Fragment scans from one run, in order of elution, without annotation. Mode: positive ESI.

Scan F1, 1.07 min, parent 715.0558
310.912 0.08
314.855 0.11
352.869 0.08
368.888 0.15
374.822 0.10
388.990 0.23
389.990 0.11
392.828 0.17
394.835 0.11
400.815 0.08
410.846 0.34
412.837 0.08
421.304 0.07
428.853 0.29
429.852 0.09
446.868 0.22
464.877 0.37
466.880 0.08
466.902 0.06
466.958 0.10
475.053 0.09
484.984 0.26
544.854 0.06
562.941 0.13
580.960 1.00
581.034 0.06
581.957 0.21
582.954 0.10

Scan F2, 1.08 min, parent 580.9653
262.916 0.28
296.846 0.41
324.115 0.33
330.941 0.24
350.869 0.46
356.801 0.27
368.885 0.47
374.818 0.34
392.836 1.00
411.861 0.31
428.854 0.50
432.840 0.23
436.984 0.32
442.926 0.21
446.871 0.28
446.904 0.33
447.858 0.30
464.814 0.28
464.875 0.76
464.936 0.26
466.965 0.30
483.954 0.21
487.084 0.25
502.973 0.45
507.413 0.28
516.902 0.22
534.301 0.23
569.755 0.23

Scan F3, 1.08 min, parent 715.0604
312.942 0.09
314.854 0.12
316.853 0.10
332.863 0.24
374.825 0.10
376.819 0.15
386.908 0.10
388.977 0.14
389.010 0.08
392.829 0.37
407.005 0.14
410.842 0.19
411.843 0.13
412.857 0.10
428.857 0.37
446.866 0.56
447.872 0.11
449.317 0.11
464.879 0.40
466.874 0.11
466.964 0.21
484.970 0.29
485.979 0.10
562.944 0.12
564.947 0.12
580.956 1.00
581.953 0.26
582.963 0.19

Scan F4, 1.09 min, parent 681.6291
154.075 1.00
171.033 0.49
189.044 0.31
191.057 0.30
307.143 0.37
308.147 0.37
315.910 0.26
338.933 0.22
393.357 0.25
403.285 0.19
444.944 0.18
502.863 0.16
512.727 0.13
516.787 0.23
517.897 0.19
518.970 0.16
519.524 0.18
528.930 0.14
546.663 0.13
547.521 0.65
548.035 0.38
548.538 0.29
556.540 0.27
566.779 0.19
586.818 0.16
646.785 0.16
665.868 0.17
677.979 0.20

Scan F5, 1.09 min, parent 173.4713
97.958 0.26
105.041 0.21
106.965 0.17
107.981 0.19
115.970 0.14
117.935 0.12
124.976 0.13
128.021 0.16
129.045 0.18
133.015 0.11
133.982 0.30
134.078 0.04
135.070 0.03
135.974 0.06
138.944 0.13
142.982 0.12
154.057 0.17
154.076 1.00
154.960 0.15
156.973 0.08
157.096 0.12
164.038 0.17

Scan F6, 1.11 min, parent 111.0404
84.046 0.46
87.863 0.49
88.024 1.00
96.012 0.50
97.027 0.43
99.008 0.41
108.017 0.48

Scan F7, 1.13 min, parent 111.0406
87.003 0.26
88.027 1.00
90.991 0.14
91.026 0.45
96.010 0.42
97.017 0.49
111.044 0.47

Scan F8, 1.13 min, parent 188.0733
125.985 0.13
126.163 0.10
134.948 0.37
134.981 0.14
140.957 0.32
142.986 0.30
144.080 0.21
146.063 0.48
152.952 0.28
162.006 0.77
163.965 0.35
170.061 0.49
170.985 0.23
182.950 0.18
188.071 1.00

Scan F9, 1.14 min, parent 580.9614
181.072 0.13
272.893 0.14
332.861 0.11
350.882 0.19
357.810 0.14
368.887 0.23
370.885 0.17
386.896 0.23
387.901 0.17
392.831 0.41
394.826 0.14
407.983 0.12
410.841 0.25
412.853 0.14
424.964 0.13
428.852 1.00
429.843 0.16
446.864 0.68
446.929 0.12
448.891 0.12
465.097 0.11
466.961 0.24
479.805 0.18
489.816 0.13
506.815 0.16
515.789 0.11
562.945 0.16
580.961 0.61

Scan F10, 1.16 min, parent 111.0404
74.977 0.79
79.015 0.28
88.025 1.00
100.033 0.87

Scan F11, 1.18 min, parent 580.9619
272.909 0.26
294.194 0.28
304.888 0.32
332.863 0.41
350.884 0.37
366.913 0.37
368.883 0.38
374.823 0.55
376.823 0.37
377.827 0.37
386.889 0.35
389.820 0.27
392.828 0.42
410.839 0.95
428.858 1.00
429.850 0.47
446.857 0.82
450.936 0.42
456.005 0.32
457.490 0.50
464.880 0.57
464.934 0.30
466.978 0.41
470.451 0.28
484.973 0.47
502.983 0.52
524.788 0.32
535.827 0.28

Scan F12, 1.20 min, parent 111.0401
79.018 0.05
88.023 1.00
91.057 0.17
97.030 0.31

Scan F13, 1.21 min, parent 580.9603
181.077 0.26
185.924 0.27
312.870 0.27
314.866 0.66
319.911 0.28
342.882 0.21
356.812 0.23
368.883 0.52
374.820 0.94
391.406 0.38
392.840 0.47
410.845 0.31
428.851 0.56
429.861 0.28
430.011 0.32
430.465 0.26
431.019 0.21
446.856 0.46
455.808 0.23
464.878 0.61
465.871 0.36
466.977 0.29
467.375 0.24
484.987 0.23
485.958 0.42
486.323 0.21
562.962 0.63
580.962 1.00

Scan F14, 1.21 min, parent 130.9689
86.095 1.00
91.078 0.30
113.962 0.54

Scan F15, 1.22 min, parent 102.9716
84.959 1.00
88.021 0.02
99.529 0.19
102.970 0.43

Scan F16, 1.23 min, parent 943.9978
356.689 0.03
674.668 0.03
678.233 0.03
690.843 0.05
736.651 0.05
746.163 0.04
752.155 0.07
764.769 0.02
788.582 0.02
790.969 0.03
891.623 0.03
928.948 0.03
940.993 0.04
943.993 1.00

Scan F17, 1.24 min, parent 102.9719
79.018 0.05
84.961 1.00
88.023 0.36
97.030 0.50

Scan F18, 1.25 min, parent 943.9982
322.200 0.02
428.863 0.06
590.200 0.07
631.756 0.13
640.243 0.09
747.012 0.06
774.045 0.02
862.673 0.06
895.853 0.03
943.986 1.00

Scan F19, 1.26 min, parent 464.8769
232.936 0.28
296.836 0.27
311.882 0.25
320.829 0.30
338.893 0.23
350.878 0.30
351.866 0.23
352.882 0.31
356.816 0.23
358.809 0.46
368.874 0.27
369.365 0.51
369.888 0.23
374.823 0.32
376.860 0.23
387.866 0.30
392.829 0.57
405.860 0.24
409.321 0.38
410.842 0.44
418.906 0.34
428.851 1.00
429.854 0.66
430.876 0.45
446.858 0.64
448.854 0.33
451.131 0.32
451.796 0.33

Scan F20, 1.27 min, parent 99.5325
79.019 0.90
88.026 0.77
91.055 0.21
91.073 0.07
91.094 0.07
91.109 0.16
97.029 1.00

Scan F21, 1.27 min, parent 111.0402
79.017 1.00
88.025 0.79
97.029 1.00
99.007 0.22
109.035 0.82

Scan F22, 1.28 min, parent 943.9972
307.159 0.05
685.722 0.08
736.205 0.05
821.637 0.05
900.804 0.03
933.382 0.06
934.610 0.05
943.994 1.00

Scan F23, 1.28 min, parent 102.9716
79.022 0.23
84.959 1.00
85.055 0.04
88.024 0.75
102.971 0.71

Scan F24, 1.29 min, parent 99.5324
79.016 0.17
88.023 1.00

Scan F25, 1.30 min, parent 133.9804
82.012 0.18
101.060 0.16
106.987 0.10
115.971 0.24
117.040 0.18
117.093 0.18
124.975 0.44
133.980 1.00

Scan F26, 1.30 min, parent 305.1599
101.059 0.09
138.095 0.01
166.086 0.09
174.056 0.10
191.066 0.08
194.063 0.12
204.870 0.12
211.064 0.08
227.083 0.03
251.089 0.08
266.920 0.10
276.936 0.12
279.164 0.12
281.085 0.14
286.930 0.06
289.148 0.12
291.914 0.13
303.188 0.16
305.159 1.00

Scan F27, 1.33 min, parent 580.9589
203.019 0.24
271.256 0.28
302.910 0.34
304.331 0.36
315.854 0.24
352.980 0.31
376.813 0.24
389.883 0.40
392.825 0.58
410.855 0.33
428.851 0.46
429.844 0.40
430.838 0.27
446.862 1.00
451.489 0.33
460.460 0.35
464.873 0.67
466.862 0.23
484.973 0.83
495.898 0.33
499.300 0.28
502.983 0.25
504.928 0.30
506.830 0.24
546.941 0.45
554.262 0.31
564.952 0.33
580.966 0.66

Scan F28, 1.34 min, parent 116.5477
84.967 0.17
93.021 0.31
99.004 0.26
105.045 1.00
114.045 0.78

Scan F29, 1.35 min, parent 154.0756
88.977 0.33
105.035 0.54
107.966 0.61
112.991 0.14
114.048 0.38
125.967 0.45
128.953 0.15
131.970 0.29
132.043 0.51
133.026 0.39
133.981 0.30
142.987 0.48
145.060 0.38
151.029 1.00

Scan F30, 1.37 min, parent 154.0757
95.081 0.15
96.034 0.12
105.040 0.32
106.029 0.18
106.991 0.10
114.043 0.33
114.073 0.13
123.036 0.03
125.007 0.16
134.063 0.22
141.049 0.19
142.989 0.15
144.026 0.13
154.075 1.00

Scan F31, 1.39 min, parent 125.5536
87.028 0.51
102.973 0.34
115.005 0.29
120.984 1.00

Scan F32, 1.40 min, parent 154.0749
101.027 0.15
106.992 0.15
112.992 0.10
113.965 0.09
114.044 0.17
115.968 0.06
119.000 0.11
124.974 0.11
125.012 0.12
126.009 0.09
128.939 0.05
131.974 0.12
136.951 0.10
141.050 0.09
144.027 0.14
154.077 1.00

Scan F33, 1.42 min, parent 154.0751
97.008 0.59
104.030 0.17
105.037 0.10
115.969 0.51
119.034 1.00
125.001 0.99
132.045 0.43
133.015 0.44
133.986 0.45
134.988 0.52
136.953 0.18
142.988 0.51
144.027 0.65

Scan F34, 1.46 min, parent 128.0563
87.026 0.23
96.030 0.05
99.002 0.51
103.996 0.31
105.037 1.00
108.995 0.26
114.044 0.62
115.008 0.36
116.007 0.08

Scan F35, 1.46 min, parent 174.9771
92.999 0.07
116.968 0.42
120.954 0.32
134.977 0.46
135.025 0.30
135.958 0.34
138.966 0.48
142.993 0.39
156.963 1.00
157.034 0.08
157.079 0.27
157.999 0.31
163.973 0.21
166.141 0.11

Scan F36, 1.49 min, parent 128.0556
96.036 0.22
96.997 0.34
105.038 1.00
114.045 0.99
115.010 0.31
126.056 0.22

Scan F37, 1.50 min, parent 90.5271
79.019 0.63
88.020 1.00
90.525 0.60

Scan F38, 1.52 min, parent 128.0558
96.028 0.42
96.100 0.36
99.008 0.21
105.038 1.00
114.045 0.86
114.088 0.31
115.007 0.43
117.032 0.18

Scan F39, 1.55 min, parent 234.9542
102.058 0.06
112.037 0.04
115.009 0.11
151.031 0.05
173.048 0.07
189.009 0.08
191.061 0.14
193.951 0.05
200.923 0.06
207.033 0.09
207.053 0.07
208.920 0.05
209.069 0.19
209.100 0.05
211.986 0.03
212.922 0.08
216.938 0.30
216.973 0.07
217.949 0.04
219.053 0.28
219.984 0.05
234.951 1.00

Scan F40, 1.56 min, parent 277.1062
185.905 0.11
191.053 0.13
198.928 0.14
203.909 0.15
207.053 0.08
209.069 0.17
216.892 0.10
216.939 0.10
216.970 0.09
219.051 0.09
224.902 0.14
229.069 0.10
230.936 0.10
233.075 0.10
234.953 0.21
235.948 0.14
236.949 0.10
237.063 0.11
248.933 0.12
249.944 0.14
251.907 0.10
252.968 0.10
253.969 0.11
254.949 0.10
257.968 0.23
258.975 0.09
266.956 0.18
277.105 1.00

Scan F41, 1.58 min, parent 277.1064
145.022 0.25
165.884 0.18
181.043 0.29
185.905 0.19
194.907 0.44
195.903 0.15
197.055 0.13
200.923 0.12
207.029 0.02
207.063 0.41
212.920 0.32
216.941 0.13
216.969 0.05
219.011 0.06
230.928 0.12
234.955 0.85
235.122 0.09
237.064 0.39
244.932 0.16
248.941 0.36
249.091 0.09
251.080 0.21
252.962 0.16
257.964 0.24
260.914 0.22
266.949 0.49
269.913 0.22
277.108 1.00

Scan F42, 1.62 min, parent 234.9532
131.073 0.04
151.032 0.09
163.026 0.06
171.034 0.10
173.047 0.06
179.026 0.07
179.973 0.07
180.918 0.07
187.018 0.10
188.869 0.07
191.056 0.13
198.931 0.18
202.957 0.09
207.032 0.05
207.058 0.13
207.122 0.05
209.068 0.10
211.795 0.04
212.845 0.02
216.939 0.14
216.959 0.09
218.940 0.06
219.054 0.50
219.120 0.03
234.953 1.00

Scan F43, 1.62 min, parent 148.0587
89.062 0.19
96.031 0.52
118.899 0.10
126.050 0.15
132.964 0.28
137.060 0.23
139.050 0.91
148.056 1.00

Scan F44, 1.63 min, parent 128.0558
105.040 1.00
115.030 0.55
125.871 0.44

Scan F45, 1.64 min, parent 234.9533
130.035 0.07
149.008 0.03
166.932 0.18
189.046 0.14
191.029 0.12
191.061 0.30
198.933 0.23
203.945 0.22
207.051 0.05
209.068 0.62
216.938 0.58
219.057 0.39
219.084 0.13
227.080 0.06
234.950 1.00

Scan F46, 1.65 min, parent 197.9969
84.963 0.98
152.953 1.00
157.085 0.79
162.086 0.91
174.976 0.63
175.986 0.84
178.985 0.23
179.085 0.83
180.945 0.69
183.142 0.86
194.940 0.84

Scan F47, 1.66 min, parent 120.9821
84.961 1.00
102.018 0.03
102.970 0.75
103.005 0.04
118.017 0.08
120.982 0.55

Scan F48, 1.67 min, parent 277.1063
121.067 0.09
194.912 0.09
197.813 0.05
198.929 0.10
198.957 0.10
212.920 0.05
219.057 0.16
228.994 0.10
230.926 0.12
231.063 0.13
233.073 0.10
234.953 0.29
237.065 0.32
237.931 0.10
239.950 0.16
248.943 0.15
251.084 0.11
251.933 0.12
257.969 0.26
258.050 0.11
258.920 0.11
260.916 0.08
266.953 0.30
268.949 0.08
269.918 0.10
270.768 0.05
272.879 0.05
277.106 1.00

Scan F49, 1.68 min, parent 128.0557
89.963 0.86
99.001 0.60
105.049 1.00
110.964 0.48
115.005 0.66
116.022 0.87

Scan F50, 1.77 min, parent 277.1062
131.002 0.04
177.088 0.05
185.898 0.07
194.909 0.08
199.961 0.04
212.833 0.05
213.915 0.09
215.897 0.07
217.097 0.04
219.055 0.06
230.936 0.04
234.952 0.18
235.951 0.04
236.940 0.05
237.066 0.16
239.931 0.05
240.987 0.05
242.913 0.04
248.947 0.04
249.111 0.04
250.936 0.04
251.079 0.11
252.935 0.05
252.965 0.11
253.933 0.05
260.963 0.04
272.891 0.06
277.108 1.00

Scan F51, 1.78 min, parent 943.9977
157.083 0.05
510.327 0.05
528.395 0.10
532.103 0.02
592.193 0.04
616.729 0.07
629.271 0.07
671.441 0.05
688.723 0.06
689.990 0.01
703.683 0.02
755.276 0.07
761.678 0.06
828.119 0.04
848.626 0.04
863.624 0.04
887.729 0.03
913.628 0.06
928.248 0.01
929.617 0.03
943.991 1.00

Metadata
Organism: Homo sapiens
Mass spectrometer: maXis
Preparation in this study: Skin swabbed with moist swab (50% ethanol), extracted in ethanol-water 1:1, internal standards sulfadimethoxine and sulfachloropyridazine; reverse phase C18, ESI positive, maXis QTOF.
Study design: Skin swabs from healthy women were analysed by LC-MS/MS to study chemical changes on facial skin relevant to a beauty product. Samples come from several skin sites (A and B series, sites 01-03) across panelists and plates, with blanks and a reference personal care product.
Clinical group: healthy
Method: C18 reverse phase, ESI positive, maXis
Material: facial skin swab
Extract: ethanol-water 1:1
Dataset: Shiseido skin samples
Accession: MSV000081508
